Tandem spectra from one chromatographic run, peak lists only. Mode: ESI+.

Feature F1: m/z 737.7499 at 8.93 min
737.747,1.00
88.113,0.21
632.633,0.17
650.643,0.07
264.264,0.03
702.580,0.02
614.632,0.01
720.570,0.01
735.394,0.01
431.291,0.01
548.467,0.01
638.655,0.01
614.660,0.01
650.676,0.01

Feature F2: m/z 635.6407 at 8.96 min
635.648,1.00
617.641,0.21
268.301,0.06
265.269,0.04
269.301,0.04
266.281,0.03
264.268,0.03
266.266,0.02
267.286,0.01
369.394,0.01
286.314,0.01
284.291,0.01
577.519,0.01
283.283,0.01

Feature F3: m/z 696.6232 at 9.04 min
369.353,1.00
678.674,0.34
581.544,0.27
397.331,0.21
437.360,0.14
311.223,0.13
293.210,0.11
423.341,0.10
679.554,0.09
451.379,0.09
563.505,0.09
439.375,0.09
660.653,0.08
507.444,0.08

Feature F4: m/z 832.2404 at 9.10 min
832.243,1.00
355.068,0.24
184.071,0.06
281.049,0.06
773.500,0.04
649.531,0.04
503.105,0.03
577.121,0.03
221.079,0.03
341.017,0.02
689.558,0.02
772.592,0.02
147.061,0.02
415.042,0.02

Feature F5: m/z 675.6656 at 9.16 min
640.629,1.00
360.351,0.20
675.667,0.13
658.640,0.02

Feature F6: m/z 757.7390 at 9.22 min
757.743,1.00
697.594,0.76
337.243,0.28
100.112,0.20
338.246,0.16
184.070,0.04
398.309,0.03
696.574,0.02
755.175,0.02
755.218,0.02
637.533,0.02
739.597,0.02
429.094,0.02
397.295,0.02

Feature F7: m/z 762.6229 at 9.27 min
680.621,1.00
465.394,0.53
491.410,0.25
573.489,0.24
545.457,0.23
519.441,0.22
463.378,0.10
745.638,0.09
601.521,0.07
702.603,0.06
184.073,0.06
489.396,0.06
547.473,0.06
517.428,0.06

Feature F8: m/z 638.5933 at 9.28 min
269.304,1.00
603.546,0.60
620.661,0.60
268.292,0.54
269.336,0.46
603.514,0.34
621.619,0.26
620.690,0.22
369.383,0.20
620.636,0.17
339.284,0.13

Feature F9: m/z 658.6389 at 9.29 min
640.629,1.00
360.354,0.13

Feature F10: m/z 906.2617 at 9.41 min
906.264,1.00
429.086,0.14
355.071,0.11
281.051,0.04
341.021,0.04
221.084,0.02
295.099,0.02
889.232,0.02
266.995,0.01
489.065,0.01
876.034,0.01
184.072,0.01
846.495,0.01
503.115,0.01

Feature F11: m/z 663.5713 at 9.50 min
369.353,1.00
663.563,0.53
295.224,0.19
495.262,0.12
277.216,0.10
551.324,0.08
607.371,0.05
135.117,0.03
147.120,0.03
189.160,0.03
161.133,0.03
229.194,0.03
179.148,0.03
165.163,0.03

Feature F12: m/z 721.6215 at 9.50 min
580.543,1.00
439.374,0.45
595.343,0.44
549.487,0.32
451.210,0.26
184.072,0.21
465.386,0.19
59.065,0.14
717.632,0.12
341.333,0.08
493.422,0.07

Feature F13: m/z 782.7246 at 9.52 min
184.072,1.00
782.719,0.99
88.114,0.20
723.502,0.13
723.476,0.10
599.504,0.08
747.622,0.08
780.143,0.08
523.469,0.07
780.071,0.06
577.521,0.05

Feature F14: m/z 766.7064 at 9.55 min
549.477,1.00
468.413,0.97
521.448,0.95
469.416,0.91
467.404,0.86
577.511,0.79
548.477,0.67
520.446,0.59
493.418,0.51
466.397,0.44
576.508,0.40
492.415,0.39
495.433,0.37
494.430,0.34

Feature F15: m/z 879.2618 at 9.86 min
797.666,1.00
371.099,0.08
598.493,0.05
879.263,0.03
355.068,0.03
184.075,0.03
267.006,0.03
281.055,0.02

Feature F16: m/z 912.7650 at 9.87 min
912.770,1.00
603.536,0.25
601.519,0.23
577.519,0.14
895.733,0.13
625.515,0.03
599.504,0.03
339.288,0.02
88.113,0.02
613.521,0.01
613.489,0.01
613.468,0.01
625.543,0.01
615.486,0.01

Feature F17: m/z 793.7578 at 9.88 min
496.443,1.00
520.444,0.76
576.506,0.75
548.475,0.74
495.440,0.65
494.428,0.42
519.441,0.39
547.471,0.33
575.503,0.28
493.425,0.25
522.458,0.21
604.536,0.21
550.491,0.12
578.522,0.11

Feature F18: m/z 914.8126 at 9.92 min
914.810,1.00
603.539,0.23
88.112,0.11
601.518,0.07
897.749,0.06
615.505,0.02
599.505,0.02
545.462,0.01
899.711,0.01
896.832,0.01
597.479,0.01
577.516,0.01
521.468,0.01
599.539,0.01

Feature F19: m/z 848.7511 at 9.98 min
848.752,1.00
831.721,0.10
550.484,0.10
549.479,0.09
551.488,0.09
602.514,0.07
575.492,0.06
548.472,0.06
603.519,0.05
552.494,0.04
576.498,0.04
574.488,0.03
601.505,0.03
547.467,0.03

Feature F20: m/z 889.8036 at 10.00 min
578.523,1.00
577.516,0.58
872.740,0.30
616.491,0.03
590.483,0.03
616.514,0.02
88.113,0.02
602.530,0.02

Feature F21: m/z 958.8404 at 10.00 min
876.716,1.00
958.840,0.53
900.715,0.07
941.752,0.05
875.704,0.05
900.748,0.03
940.858,0.03
637.517,0.02
955.651,0.02
630.630,0.02
88.111,0.02

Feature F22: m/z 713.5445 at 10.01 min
197.080,1.00
535.355,0.31
237.107,0.16

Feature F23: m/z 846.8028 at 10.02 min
549.487,1.00
575.502,0.74
573.485,0.69
547.471,0.68
601.516,0.60
829.719,0.54
551.496,0.34
550.491,0.31
548.474,0.22
572.475,0.18
574.492,0.17
600.502,0.15
577.511,0.12
546.459,0.11

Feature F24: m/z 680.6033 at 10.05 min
369.351,1.00
663.447,0.39
663.586,0.25
663.473,0.13
607.398,0.11
607.366,0.08
551.309,0.07
663.551,0.06
233.225,0.06
161.125,0.06
189.154,0.05
680.607,0.05
243.210,0.05
495.290,0.04

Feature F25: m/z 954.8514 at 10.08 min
954.844,1.00
102.129,0.11
429.087,0.05
371.102,0.04
445.129,0.04
355.069,0.04
372.107,0.03
373.102,0.03
430.081,0.03
356.070,0.03
847.551,0.03
431.081,0.03
281.055,0.02
357.064,0.02

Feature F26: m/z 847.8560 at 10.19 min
550.489,1.00
574.490,0.95
576.505,0.80
602.521,0.73
549.486,0.73
548.475,0.69
573.487,0.59
575.502,0.49
547.472,0.44
830.731,0.44
601.518,0.37
552.508,0.16
578.520,0.11
812.721,0.10

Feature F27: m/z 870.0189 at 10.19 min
851.707,1.00
851.742,0.25
549.490,0.18
852.694,0.13
851.677,0.13
573.477,0.08
552.516,0.08
551.498,0.08
597.479,0.05
523.475,0.05
184.072,0.04
551.521,0.03

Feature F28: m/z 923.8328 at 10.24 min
602.522,1.00
906.764,0.92
576.508,0.83
578.525,0.59
624.507,0.56
604.538,0.54
601.521,0.53
575.503,0.50
626.526,0.45
650.524,0.44
577.520,0.36
603.536,0.27
623.505,0.27
625.518,0.22

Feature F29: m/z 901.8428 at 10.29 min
602.520,1.00
884.770,0.71
604.534,0.68
601.514,0.65
603.529,0.56
600.505,0.23
605.538,0.18
606.544,0.14
628.532,0.11
627.528,0.11
597.864,0.09
577.512,0.09
578.518,0.08
866.761,0.08

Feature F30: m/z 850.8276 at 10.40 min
577.510,1.00
576.506,0.80
553.509,0.47
552.506,0.46
551.497,0.46
550.492,0.27
575.504,0.24
579.525,0.21
578.521,0.16
549.485,0.13
605.541,0.12
604.537,0.08
833.750,0.06
548.472,0.04

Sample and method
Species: Homo sapiens
Study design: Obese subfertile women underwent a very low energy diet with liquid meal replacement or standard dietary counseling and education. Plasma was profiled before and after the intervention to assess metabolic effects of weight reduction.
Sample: material: plasma
Project: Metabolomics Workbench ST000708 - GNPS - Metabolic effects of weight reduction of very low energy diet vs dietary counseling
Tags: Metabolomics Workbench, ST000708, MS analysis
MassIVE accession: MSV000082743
